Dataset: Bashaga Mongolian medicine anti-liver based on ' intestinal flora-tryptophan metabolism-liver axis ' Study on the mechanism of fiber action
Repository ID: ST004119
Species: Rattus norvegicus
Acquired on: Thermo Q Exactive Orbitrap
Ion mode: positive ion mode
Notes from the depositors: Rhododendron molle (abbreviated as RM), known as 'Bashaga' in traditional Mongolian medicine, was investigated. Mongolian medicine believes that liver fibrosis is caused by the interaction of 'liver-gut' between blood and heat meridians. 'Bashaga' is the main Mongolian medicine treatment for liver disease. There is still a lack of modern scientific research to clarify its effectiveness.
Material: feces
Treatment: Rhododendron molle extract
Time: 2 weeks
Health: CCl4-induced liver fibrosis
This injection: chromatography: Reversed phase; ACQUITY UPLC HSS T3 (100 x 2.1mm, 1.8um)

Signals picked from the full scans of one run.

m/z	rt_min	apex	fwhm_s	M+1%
308.2431	3.33	4.5e5	11	-
268.1659	3.33	3.1e5	15	-
529.2294	3.33	3.0e5	11	-
336.1919	3.33	2.4e5	17	-
333.1446	3.33	2.3e5	19	-
181.9779	3.33	2.2e5	34	-
171.0347	3.33	2.0e5	24	-
261.1236	3.33	2.0e5	21	-
294.1700	3.33	1.9e5	15	-
134.0603	3.37	2.1e6	9	-
362.2416	3.37	2.0e6	9	-
173.5394	3.37	2.0e6	9	-
114.0918	3.37	1.4e6	13	-
459.2128	3.37	1.3e6	11	-
161.0123	3.37	1.1e6	9	-
138.0552	3.37	1.0e6	11	-
429.2965	3.37	1.0e6	13	-
158.0967	3.37	9.6e5	6	-
315.1685	3.37	8.7e5	15	-
164.5341	3.37	8.5e5	9	-
354.1451	3.37	8.4e5	11	-
148.0395	3.37	7.6e5	9	-
248.1648	3.37	6.1e5	19	-
138.9955	3.37	5.6e5	92	-
273.0620	3.37	5.2e5	9	-
283.2017	3.37	5.2e5	9	-
342.2024	3.37	5.0e5	15	-
185.0474	3.37	4.8e5	9	-
325.1549	3.37	4.4e5	9	-
662.3072	3.37	3.5e5	9	-
323.1968	3.37	3.5e5	13	-
333.2425	3.37	3.4e5	13	-
371.3157	3.37	3.3e5	21	-
289.1548	3.37	3.2e5	17	-
236.1647	3.37	2.9e5	21	-
289.1184	3.37	2.6e5	26	-
338.1963	3.37	2.4e5	19	-
113.0172	3.37	1.7e5	21	-
130.1540	3.40	1.4e6	9	-
520.3331	3.40	1.3e6	9	-
225.1487	3.40	8.4e5	11	-
279.1704	3.40	8.3e5	13	-
207.1383	3.40	8.1e5	13	-
131.1566	3.40	7.7e5	9	-
161.1327	3.40	4.4e5	13	-
111.9849	3.40	4.2e5	34	-
459.3452	3.40	3.7e5	17	-
364.2215	3.40	2.6e5	13	-
201.1124	3.40	2.2e5	17	-
429.2467	3.40	2.1e5	11	-
333.1335	3.44	1.6e6	6	-
243.1230	3.44	9.6e5	11	-
196.0170	3.44	9.4e5	66	-
232.1910	3.44	9.3e5	11	-
222.0764	3.44	5.8e5	9	-
315.1230	3.44	5.7e5	6	-
283.1156	3.44	5.4e5	13	-
269.1373	3.44	5.1e5	15	-
482.2864	3.44	3.6e5	17	-
153.0111	3.44	2.9e5	19	-
381.1903	3.44	2.8e5	15	-
176.0710	3.44	2.6e5	11	-
336.2382	3.47	2.4e6	9	-
213.1486	3.47	2.3e6	9	-
267.1205	3.47	2.2e6	9	-
118.0655	3.47	2.1e6	25	-
200.2375	3.47	2.0e6	9	-
235.1694	3.47	1.8e6	17	19
110.5222	3.47	1.4e6	62	-
331.2269	3.47	1.2e6	28	-
177.1276	3.47	1.1e6	25	-
253.1799	3.47	8.7e5	6	-
405.2253	3.47	8.1e5	11	-
466.2915	3.47	6.8e5	23	-
197.0811	3.47	6.5e5	9	-
150.0585	3.47	6.0e5	11	-
455.3504	3.47	4.6e5	15	-
150.0269	3.47	3.8e5	17	-
178.0501	3.47	3.7e5	11	-
131.5337	3.47	2.5e5	34	-
121.1015	3.51	2.4e6	11	-
181.1224	3.51	1.3e6	11	-
302.5650	3.58	2.5e6	8	53
423.7612	3.58	2.3e6	8	45
242.1540	3.58	1.6e6	8	-
367.2197	3.58	1.5e6	8	15
415.7749	3.58	1.5e6	8	-
717.4671	3.58	1.4e6	8	-
480.3038	3.58	1.4e6	8	-
359.2329	3.58	1.1e6	8	-
484.3019	3.58	1.1e6	15	-
830.5507	3.58	1.0e6	8	-
147.1170	3.58	9.3e5	38	-
250.1803	3.58	7.9e5	13	-
578.4533	3.58	7.3e5	8	-
221.0810	3.58	5.4e5	32	-
377.9546	3.58	5.1e5	11	-
256.1181	3.58	5.1e5	13	-
537.3897	3.58	4.7e5	11	-
174.0552	3.58	4.2e5	17	-
